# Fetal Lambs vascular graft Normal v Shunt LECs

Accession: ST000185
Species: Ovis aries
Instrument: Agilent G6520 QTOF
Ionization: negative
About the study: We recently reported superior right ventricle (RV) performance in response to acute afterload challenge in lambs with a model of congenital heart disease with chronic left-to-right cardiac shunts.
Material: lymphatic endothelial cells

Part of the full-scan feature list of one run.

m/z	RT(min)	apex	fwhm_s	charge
982.020	1.83	1.5e4	42	-
880.021	1.85	5.6e3	43	1
206.973	1.85	5.1e3	10	-
866.005	1.85	4.1e3	23	1
172.958	1.88	8.4e3	15	-
154.947	1.88	6.0e3	16	-
966.001	1.93	1.6e5	19	-
623.571	2.01	3.0e3	12	1
563.550	2.03	4.1e3	13	1
223.028	2.03	2.8e3	16	-
433.295	2.03	2.8e3	17	-
535.519	2.03	2.6e3	17	-
239.059	2.05	2.5e3	12	-
981.019	2.06	8.0e4	45	-
563.340	2.06	4.0e3	18	-
192.994	2.06	3.7e3	29	-
417.320	2.08	5.4e3	16	-
381.228	2.08	2.8e3	20	-
223.134	2.10	1.0e4	21	1
426.357	2.10	2.8e3	18	-
242.176	2.11	9.5e3	16	1
157.123	2.11	9.0e3	24	1
429.046	2.11	8.8e3	14	1
558.964	2.11	5.8e3	13	1
427.052	2.11	4.8e3	14	1
915.597	2.11	4.1e3	15	1
396.347	2.11	3.3e3	17	1
336.327	2.13	1.3e5	16	1
479.012	2.13	2.6e4	13	1
463.008	2.13	2.2e4	14	1
498.963	2.13	2.1e4	13	1
477.019	2.13	2.0e4	13	1
496.976	2.13	1.7e4	13	1
59.014	2.13	1.5e4	18	-
466.993	2.13	1.5e4	14	1
493.025	2.13	1.5e4	13	1
495.011	2.13	1.3e4	14	1
436.951	2.13	1.2e4	13	1
450.978	2.13	1.2e4	14	1
524.995	2.13	1.1e4	14	1
491.032	2.13	1.1e4	13	1
541.001	2.13	9.9e3	12	1
448.991	2.13	9.6e3	14	1
482.983	2.13	9.5e3	14	1
461.018	2.13	9.4e3	13	1
402.988	2.13	9.3e3	15	1
484.946	2.13	8.9e3	15	1
308.295	2.13	7.4e3	16	1
443.058	2.13	7.1e3	14	1
507.040	2.13	7.0e3	13	1
468.976	2.13	6.6e3	15	1
440.945	2.13	6.5e3	15	1
534.919	2.13	6.5e3	14	-
585.341	2.13	6.4e3	14	1
475.031	2.13	6.2e3	13	1
447.026	2.13	5.1e3	16	1
655.420	2.13	4.9e3	15	1
400.992	2.13	4.9e3	14	1
578.950	2.13	4.6e3	13	1
505.044	2.13	4.4e3	14	1
415.022	2.13	4.4e3	15	1
433.029	2.13	4.4e3	16	1
536.910	2.13	4.1e3	14	-
366.338	2.13	3.8e3	15	1
459.064	2.13	3.7e3	15	-
406.983	2.13	3.5e3	15	-
457.072	2.13	3.5e3	14	-
523.014	2.13	3.4e3	11	-
596.910	2.13	3.2e3	12	-
489.045	2.13	3.0e3	15	-
580.922	2.13	2.9e3	13	-
588.977	2.13	2.6e3	15	-
592.952	2.13	2.5e3	15	-
512.974	2.15	2.6e4	13	1
526.988	2.15	1.9e4	14	1
510.983	2.15	1.8e4	14	1
75.009	2.15	1.6e4	12	-
546.939	2.15	1.2e4	13	1
516.961	2.15	1.2e4	13	1
60.994	2.15	1.1e4	13	-
560.951	2.15	1.0e4	13	1
530.966	2.15	1.0e4	13	1
486.934	2.15	7.9e3	14	1
544.964	2.15	7.7e3	13	1
532.935	2.15	7.3e3	14	1
472.908	2.15	7.2e3	14	-
502.949	2.15	7.1e3	14	1
574.964	2.15	6.8e3	12	1
509.015	2.15	6.7e3	13	1
417.010	2.15	6.7e3	13	1
470.912	2.15	6.5e3	15	-
434.958	2.15	6.3e3	14	-
564.939	2.15	6.2e3	12	1
539.007	2.15	5.6e3	13	1
518.943	2.15	5.2e3	12	-
454.963	2.15	5.1e3	12	1
283.084	2.15	4.3e3	18	-
474.905	2.15	4.0e3	17	1
572.972	2.15	3.9e3	13	-
594.923	2.15	3.2e3	15	-
441.066	2.15	3.1e3	17	-
357.122	2.15	3.1e3	16	1
610.920	2.15	2.9e3	13	1
582.898	2.15	2.8e3	12	-
550.925	2.16	7.1e3	13	1
555.013	2.16	3.7e3	13	1
590.970	2.16	3.2e3	14	1
504.933	2.16	2.8e3	15	-
996.011	2.18	2.1e4	44	1
123.013	2.18	5.3e3	29	-
529.983	2.18	3.3e3	14	-
566.926	2.18	2.9e3	14	-
520.902	2.18	2.8e3	15	-
255.089	2.20	2.4e4	15	1
375.130	2.20	9.4e3	16	-
241.073	2.20	3.2e3	22	-
427.124	2.21	6.2e3	15	-
205.159	2.21	4.7e3	19	1
179.016	2.25	2.8e3	21	-
207.009	2.26	6.6e3	22	-
235.022	2.26	3.5e3	12	-
221.024	2.28	8.7e3	18	-
249.017	2.28	4.6e3	15	-
376.133	2.28	2.5e3	16	1
193.029	2.30	3.3e3	20	-
263.039	2.33	2.4e3	20	-
242.967	2.35	5.8e3	442	-
217.003	2.35	5.5e3	462	-
240.969	2.40	9.3e3	425	1
244.966	2.40	4.1e3	450	-
302.990	2.40	3.3e3	26	-
187.008	2.41	4.3e3	14	-
410.858	2.41	2.7e3	44	-
201.025	2.43	1.1e4	25	1
245.043	2.45	2.2e4	22	1
209.067	2.45	5.6e3	26	-
101.024	2.46	2.9e3	23	-
411.107	2.46	2.7e3	25	-
300.992	2.48	5.4e3	45	-
154.947	2.51	6.6e3	21	-
207.057	2.55	3.6e3	12	-
276.948	2.55	3.5e3	28	-
179.046	2.56	5.2e3	8	-
304.988	2.56	2.5e3	26	-
278.945	2.60	3.3e3	24	-
325.184	2.61	5.6e3	22	1
305.217	2.61	5.5e3	22	-
216.925	2.61	4.0e3	25	-
319.231	2.61	3.9e3	22	-
123.023	2.61	3.1e3	6	-
116.928	2.65	3.4e3	11	-
218.924	2.66	3.5e3	27	-
339.199	2.66	2.6e3	24	-
279.051	2.66	2.6e3	10	-
151.055	2.68	2.2e5	11	1
982.992	2.68	8.1e4	23	1
955.972	2.68	7.3e4	23	1
966.998	2.68	7.1e4	24	1
119.036	2.68	5.9e4	33	1
121.044	2.68	3.0e4	11	-
281.248	2.68	2.2e4	26	1
279.233	2.68	1.4e4	28	1
1015.984	2.68	1.4e4	23	1
137.039	2.68	1.3e4	12	-
1072.056	2.68	7.8e3	9	1
179.050	2.68	6.9e3	8	-
291.199	2.68	5.2e3	22	1
311.169	2.68	5.1e3	24	1
293.067	2.68	4.7e3	11	1
1031.978	2.68	4.6e3	29	-
201.112	2.68	3.9e3	23	-
115.076	2.68	3.7e3	26	-
882.996	2.68	3.3e3	24	1
855.979	2.68	3.1e3	24	-
165.034	2.68	2.5e3	19	-
277.193	2.70	3.3e3	4	-
233.154	2.73	9.2e4	4	1
235.179	2.73	6.9e3	6	-
554.344	2.73	4.4e3	4	-
283.083	2.73	2.5e3	13	-
556.325	2.75	3.3e3	5	-
357.122	2.75	2.7e3	7	-
302.989	2.75	2.6e3	84	-
235.009	2.86	3.9e3	9	-
375.130	3.03	7.2e3	27	-
421.226	3.35	1.8e4	11	1
235.010	3.35	4.5e3	23	-
321.210	3.36	2.6e3	13	-
351.222	3.36	2.5e3	11	-
337.206	3.38	3.0e3	12	-
381.231	3.40	2.7e3	12	1
307.195	3.41	4.1e3	13	1
411.242	3.43	3.7e3	14	1
323.190	3.45	4.3e3	13	1
367.215	3.45	4.2e3	11	1
367.217	3.46	4.0e3	15	1
293.179	3.48	8.1e3	14	1
397.226	3.48	3.8e3	17	1
353.201	3.51	4.5e3	16	-
309.175	3.51	3.3e3	14	1
279.164	3.55	6.2e3	13	-
349.206	3.55	5.6e3	14	1
263.036	3.56	3.0e3	76	-
250.145	3.58	5.4e3	12	-
339.200	3.60	5.1e3	16	1
428.129	3.63	2.5e3	73	-
253.083	3.65	9.4e3	10	1
265.148	3.66	1.0e4	15	1
367.357	3.68	2.9e3	19	-
325.184	3.70	1.4e4	15	1
427.126	3.70	1.3e4	78	-
207.009	3.71	6.7e3	85	1
248.974	3.75	2.4e4	77	-
221.023	3.75	9.1e3	397	-
426.129	3.76	3.3e3	76	-
311.168	3.78	1.1e4	18	-
134.047	3.78	5.3e3	43	-
339.326	3.78	3.4e3	21	1
297.153	3.88	4.1e3	19	-
311.295	3.93	9.7e3	22	1
171.138	3.96	3.4e3	123	-
297.276	4.00	2.7e3	12	-
235.010	4.03	4.6e3	34	-
285.270	4.08	9.8e3	25	1
297.275	4.10	2.7e3	6	-
263.042	4.11	3.3e3	30	-
283.265	4.13	4.2e5	25	1
379.251	4.16	4.6e3	27	-
171.102	4.16	3.2e3	35	-
241.073	4.18	5.8e4	28	1
281.248	4.20	3.2e4	32	1
269.248	4.25	1.3e4	28	-
251.096	4.25	6.9e3	22	1
249.152	4.25	2.5e3	26	1
209.067	4.28	3.9e3	82	-
280.236	4.33	3.2e3	34	-
209.067	4.33	2.8e3	22	-
351.223	4.35	4.0e3	29	1
270.251	4.36	2.9e3	29	-
255.233	4.38	3.0e5	29	1
192.993	4.41	3.2e3	136	-
279.233	4.46	1.4e4	37	-
257.239	4.50	6.4e3	30	-
241.217	4.53	1.3e4	32	1
263.038	4.55	3.0e3	8	-
297.243	4.58	3.9e3	30	-
227.201	4.71	3.0e4	32	-
248.975	4.71	2.0e4	30	-
314.221	4.83	5.6e3	29	-
228.205	4.85	4.8e3	32	-
313.217	4.95	2.4e4	29	-
213.186	4.98	3.6e3	35	1
303.232	5.00	1.6e4	28	1
302.221	5.01	2.7e3	27	-
301.216	5.06	1.1e4	50	-
300.205	5.11	7.3e3	30	-
199.170	5.18	7.4e3	40	1
299.202	5.21	3.1e4	30	-
235.007	5.25	5.7e3	30	-
235.006	5.46	5.6e3	9	-
192.993	5.54	3.2e3	31	-
248.974	5.58	2.4e4	128	-
235.008	5.76	5.6e3	30	-
171.138	6.74	4.4e3	156	-
302.989	6.99	2.6e3	193	-
207.009	7.18	8.9e3	236	-
282.251	7.24	2.5e3	161	-
176.045	7.26	2.5e3	279	-
143.107	7.33	6.6e3	37	1
151.055	7.34	2.7e3	60	-
300.991	7.36	4.0e3	237	-
172.958	7.41	6.6e3	282	-
235.033	7.41	2.8e3	6	-
175.043	7.43	1.5e4	361	-
207.068	7.46	7.9e3	384	-
154.947	7.49	5.3e3	247	-
248.974	7.54	2.0e4	44	-
235.003	7.56	4.0e3	9	-
263.036	7.56	3.3e3	276	-
1031.979	7.59	2.7e3	361	-
179.014	7.61	3.6e3	36	-
129.091	7.64	2.8e3	18	-
209.948	7.68	8.5e3	8	1
130.992	7.69	2.7e3	16	-
225.113	7.73	3.8e3	11	-
193.033	7.74	2.5e3	15	-
115.076	7.79	4.7e3	12	-
242.176	7.89	3.0e4	11	1
235.010	7.99	4.8e3	24	-
249.015	8.08	7.6e3	6	-
228.162	8.11	3.3e3	15	-
228.160	8.13	3.5e3	13	1
179.012	8.16	3.3e3	135	-
192.993	8.19	3.8e3	165	-
121.030	8.28	6.9e3	14	1
192.999	8.76	4.5e3	16	-
235.006	8.98	6.6e3	114	-
161.009	9.01	3.7e3	125	-
192.996	9.16	3.8e3	6	1
125.043	9.34	5.3e3	74	-
248.973	9.59	1.9e4	222	-
192.999	9.59	4.1e3	30	-
221.010	9.69	8.2e3	18	-
866.006	9.88	4.6e3	255	1
966.001	9.89	1.7e5	262	-
206.972	9.89	4.8e3	12	-
221.006	10.13	6.9e3	32	-
207.004	10.16	5.2e3	26	-
207.002	10.18	4.5e3	6	-
437.086	10.21	1.6e4	14	1
207.002	10.39	5.5e3	8	-
192.997	10.49	4.2e3	30	-
172.960	10.54	5.2e3	146	-
192.994	10.56	4.1e3	31	-
278.930	10.74	3.4e3	37	-
163.023	10.78	3.2e3	28	-
207.003	10.81	4.6e3	97	-
384.893	10.84	3.1e3	51	-
162.968	10.99	3.5e3	112	-
181.006	11.11	2.7e3	38	-
176.984	11.13	5.9e3	107	1
296.916	11.13	3.0e3	10	-
272.957	11.14	2.8e3	50	-
142.020	11.14	2.4e3	48	-
314.967	11.16	2.8e3	48	-
286.969	11.18	2.4e3	46	-
127.001	11.19	1.1e4	58	-
328.983	11.21	2.6e3	46	-
310.933	11.21	2.5e3	73	-
141.017	11.23	3.9e4	63	-
256.925	11.24	4.7e3	64	-
192.995	11.24	3.7e3	39	-
232.965	11.28	4.6e3	51	-
612.794	11.29	3.7e3	70	-
246.980	11.31	5.1e3	56	-
824.722	11.31	3.0e3	57	1
192.998	11.38	3.4e3	10	-
221.000	11.39	6.6e3	11	-
270.943	11.41	3.5e3	75	-
362.891	11.41	2.9e3	34	-
296.917	11.44	3.0e3	64	-
204.970	11.46	3.6e3	83	-
178.977	11.46	2.9e3	138	-
59.014	11.48	1.3e4	73	1
190.954	11.58	3.4e3	80	-
220.989	11.64	7.6e3	34	-
506.831	11.69	4.3e3	69	1
116.962	11.69	3.5e3	175	-
228.931	11.71	1.1e4	115	1
400.866	11.74	1.5e4	75	-
334.895	11.76	1.2e4	76	-
440.859	11.76	4.8e3	86	1
206.972	11.78	5.2e3	120	-
188.939	11.79	3.4e4	127	1
294.903	11.83	1.9e4	96	-
221.019	11.94	4.9e3	12	-
220.989	12.06	7.1e3	12	-
195.050	12.06	2.9e3	13	-
235.005	12.18	2.7e3	13	-
242.964	12.21	3.0e3	94	-
221.019	12.33	5.4e3	8	-
207.000	12.33	3.6e3	14	-
220.989	12.36	6.9e3	8	-
207.003	12.44	3.7e3	19	-
122.967	12.48	1.0e4	111	-
192.995	12.64	3.6e3	62	-
178.978	12.71	2.5e3	108	-
1030.012	12.73	2.5e3	612	-
207.004	12.94	4.3e3	19	-
206.995	13.01	4.1e3	13	-
221.020	13.03	5.7e3	38	-
207.067	13.18	3.4e3	143	1
705.991	13.24	9.4e3	705	-
805.985	13.38	4.9e4	717	1
1030.012	13.38	3.2e3	48	-
982.020	13.39	2.3e4	482	-
983.989	13.43	3.1e3	10	-
605.997	13.44	3.0e3	18	-
728.039	13.48	3.4e3	13	1
724.074	13.49	6.7e3	11	-
706.026	13.51	1.0e4	7	-
584.013	13.51	5.0e3	11	1
880.021	13.53	8.0e3	636	-
707.049	13.53	2.8e3	14	-
563.036	13.56	1.2e4	10	1
685.082	13.56	6.5e3	10	-
954.613	13.56	3.5e3	7	1
1004.647	13.56	3.2e3	7	2
993.656	13.58	1.4e4	7	2
235.005	13.58	6.7e3	52	-
207.006	13.58	5.7e3	8	-
217.002	13.58	3.3e3	53	-
249.015	13.58	3.2e3	6	-
426.021	13.58	2.6e3	8	1
980.018	13.59	6.4e5	652	1
995.160	13.59	2.9e3	5	-
966.000	13.79	8.4e4	145	1
207.005	13.81	4.3e3	10	-
221.008	13.84	6.5e3	6	-
248.972	13.86	6.5e3	142	-
